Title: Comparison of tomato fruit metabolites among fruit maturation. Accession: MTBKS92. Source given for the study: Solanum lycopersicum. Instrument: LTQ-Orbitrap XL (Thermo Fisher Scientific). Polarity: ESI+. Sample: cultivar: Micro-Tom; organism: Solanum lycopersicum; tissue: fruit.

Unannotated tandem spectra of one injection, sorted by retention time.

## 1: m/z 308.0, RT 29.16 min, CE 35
307.7:100
289.8:1
265.6:3

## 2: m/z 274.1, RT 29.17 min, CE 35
273.8:100
256.8:2
255.8:1
237.8:1

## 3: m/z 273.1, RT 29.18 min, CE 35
272.8:100

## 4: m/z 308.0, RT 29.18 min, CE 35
307.7:100
265.7:3

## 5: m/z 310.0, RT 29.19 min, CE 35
309.7:100
292.0:1
267.7:3

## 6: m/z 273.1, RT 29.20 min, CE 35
256.8:100
255.8:75
253.6:4
238.8:9
237.8:33
232.7:7
228.8:7
227.7:11
225.8:16

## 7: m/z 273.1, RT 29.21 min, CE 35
272.8:100

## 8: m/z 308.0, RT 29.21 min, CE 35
307.7:100
289.7:1
279.8:1
265.7:2

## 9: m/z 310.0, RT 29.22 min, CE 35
309.7:100
281.8:1
267.8:2

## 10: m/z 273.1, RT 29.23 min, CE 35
256.7:100
255.7:76
253.7:6
238.9:17
237.8:28
232.7:5
228.6:4
227.7:5
225.8:27
213.6:5
210.7:5

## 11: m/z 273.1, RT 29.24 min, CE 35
272.8:100

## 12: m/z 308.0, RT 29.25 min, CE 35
307.7:100
265.7:2

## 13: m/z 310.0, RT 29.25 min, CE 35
309.7:100
267.7:2

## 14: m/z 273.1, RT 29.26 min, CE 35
256.9:100
255.8:90
238.8:10
237.9:41
232.7:13
228.7:7
227.6:14
225.9:24
214.9:6

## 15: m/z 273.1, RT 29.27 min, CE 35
272.8:100

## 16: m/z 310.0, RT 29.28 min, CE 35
309.7:100
281.7:1
267.6:2

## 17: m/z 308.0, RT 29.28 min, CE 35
307.7:100
289.9:1
279.7:1
265.6:2

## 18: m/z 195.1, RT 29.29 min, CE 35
194.8:100

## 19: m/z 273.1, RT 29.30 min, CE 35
272.9:100

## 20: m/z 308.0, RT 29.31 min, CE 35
307.7:100
289.8:1
279.8:1
265.7:3

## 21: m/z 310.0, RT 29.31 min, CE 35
309.7:100
267.7:3

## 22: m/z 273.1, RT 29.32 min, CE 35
256.8:100
255.7:79
238.7:12
237.8:30
232.9:5
228.7:4
227.7:6
225.9:17

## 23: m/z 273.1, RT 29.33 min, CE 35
272.8:100

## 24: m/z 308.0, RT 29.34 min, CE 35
307.7:100
279.8:1
265.7:2

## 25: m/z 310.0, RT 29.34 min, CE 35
309.7:100
308.2:1
294.0:1
292.8:1
292.0:1
291.3:1
281.8:1
267.7:3

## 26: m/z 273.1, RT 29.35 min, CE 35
264.9:5
256.7:100
255.7:65
238.8:9
237.9:16
232.8:8
225.9:14

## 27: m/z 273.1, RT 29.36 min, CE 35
272.8:100

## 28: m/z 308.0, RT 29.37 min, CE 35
307.7:100
265.7:3

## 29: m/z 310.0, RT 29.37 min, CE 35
309.7:100
292.0:1
267.7:3

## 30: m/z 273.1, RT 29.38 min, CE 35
269.5:7
256.8:100
255.8:58
245.8:7
238.9:8
237.8:29
232.9:8
227.8:6
225.8:12
